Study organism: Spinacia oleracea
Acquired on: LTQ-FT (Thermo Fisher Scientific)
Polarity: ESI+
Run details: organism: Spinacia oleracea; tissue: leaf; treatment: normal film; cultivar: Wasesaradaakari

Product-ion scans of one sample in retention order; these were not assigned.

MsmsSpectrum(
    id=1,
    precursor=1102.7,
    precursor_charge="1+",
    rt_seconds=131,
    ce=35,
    peaks=[(666.2,100),(665.2,73),(1084.5,40),(648.3,21),(485.3,19),(647.2,18),(1044.4,18),(486.3,15),(608.2,12),(893.4,11),(892.2,9),(989.5,9),(607.3,8),(504.2,8),(505.2,7),(372.4,6),(536.2,6),(746.3,6),(835.1,6),(487.3,5),(876.3,5),(632.5,4)]
)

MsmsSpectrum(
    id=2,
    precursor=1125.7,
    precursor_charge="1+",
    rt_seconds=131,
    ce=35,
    peaks=[(1067.6,100),(1107.6,28),(1066.8,27),(1039.5,8),(1068.6,8),(996.5,7),(1065.9,5),(1097.7,4)]
)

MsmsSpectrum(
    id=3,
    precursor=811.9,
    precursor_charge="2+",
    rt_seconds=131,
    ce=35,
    peaks=[(737.4,100),(680.2,50),(681.0,43),(736.6,41),(666.5,29),(788.6,20),(723.1,19),(1165.4,18),(1166.5,15),(1223.4,12),(794.3,10),(1164.5,10),(1222.5,8),(1066.4,7),(671.9,6),(793.4,6),(789.5,5),(728.0,5),(1067.4,5)]
)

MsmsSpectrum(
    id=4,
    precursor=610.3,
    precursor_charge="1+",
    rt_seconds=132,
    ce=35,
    peaks=[(448.2,100),(397.2,76),(449.3,27),(398.2,24),(577.2,18),(195.2,15),(436.1,15),(365.2,15),(578.2,9),(366.2,8),(236.2,8),(368.2,7)]
)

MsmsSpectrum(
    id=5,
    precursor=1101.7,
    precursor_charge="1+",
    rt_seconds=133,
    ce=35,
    peaks=[(665.2,100),(647.3,24),(1083.5,22),(1043.4,18),(485.3,16),(486.3,9),(607.3,8),(504.2,6),(892.3,5),(339.2,5)]
)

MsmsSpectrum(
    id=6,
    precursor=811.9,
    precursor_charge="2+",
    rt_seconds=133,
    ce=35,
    peaks=[(737.4,100),(736.7,81),(680.9,65),(680.2,60),(666.5,36),(723.1,31),(788.6,26),(1165.5,26),(1066.5,15),(1222.5,15),(1164.5,14),(1166.5,14),(1223.5,12),(793.7,11),(728.6,10),(794.4,7),(789.5,6),(1067.5,6),(1065.4,5),(724.1,5),(995.5,5),(1167.5,5),(667.4,4),(994.4,4),(727.8,4)]
)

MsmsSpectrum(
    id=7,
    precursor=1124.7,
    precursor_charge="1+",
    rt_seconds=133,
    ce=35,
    peaks=[(1066.6,100),(1065.6,66),(1106.6,25),(1105.6,14),(995.6,9),(1067.6,7),(994.6,6),(1038.6,5),(1037.6,4)]
)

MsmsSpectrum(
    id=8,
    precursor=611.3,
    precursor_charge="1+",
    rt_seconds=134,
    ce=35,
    peaks=[(449.2,100),(398.2,80),(448.2,44),(397.2,35),(578.2,26),(450.2,16),(399.2,16),(195.1,14),(366.2,12),(437.2,11),(196.1,8),(369.2,8),(436.2,6),(579.2,6),(368.2,6),(365.2,6),(236.1,4)]
)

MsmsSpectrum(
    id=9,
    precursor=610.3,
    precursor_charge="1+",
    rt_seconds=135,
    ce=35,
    peaks=[(448.2,100),(397.2,82),(449.2,23),(398.2,19),(577.2,18),(195.2,16),(436.1,13),(365.2,12),(368.1,10),(236.1,7),(578.3,7)]
)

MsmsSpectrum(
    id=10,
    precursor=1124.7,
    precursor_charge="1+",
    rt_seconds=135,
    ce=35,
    peaks=[(1066.6,100),(1065.7,31),(1106.6,27),(995.6,8),(1067.6,8),(1038.6,7),(1105.7,6),(864.5,4)]
)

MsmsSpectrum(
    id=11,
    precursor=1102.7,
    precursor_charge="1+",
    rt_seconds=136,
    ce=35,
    peaks=[(666.3,100),(665.2,79),(1084.6,36),(1044.3,31),(648.2,27),(647.3,23),(486.2,18),(892.3,14),(485.3,14),(608.3,13),(893.3,8),(504.2,7),(339.2,6),(487.3,6),(391.3,6),(971.6,5),(1043.2,5),(1074.4,4),(505.1,4),(607.3,4)]
)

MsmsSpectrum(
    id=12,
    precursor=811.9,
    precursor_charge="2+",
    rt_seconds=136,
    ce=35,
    peaks=[(737.5,100),(680.9,60),(736.7,46),(680.2,45),(666.6,24),(723.2,24),(1166.5,19),(1165.4,18),(788.7,17),(1223.5,12),(1164.5,11),(1066.5,8),(794.3,7),(793.5,7),(1222.5,7),(1067.4,7),(1065.5,6),(667.3,6),(728.6,5),(995.4,5),(780.3,5),(724.1,5),(727.6,5),(1221.6,5),(996.6,4)]
)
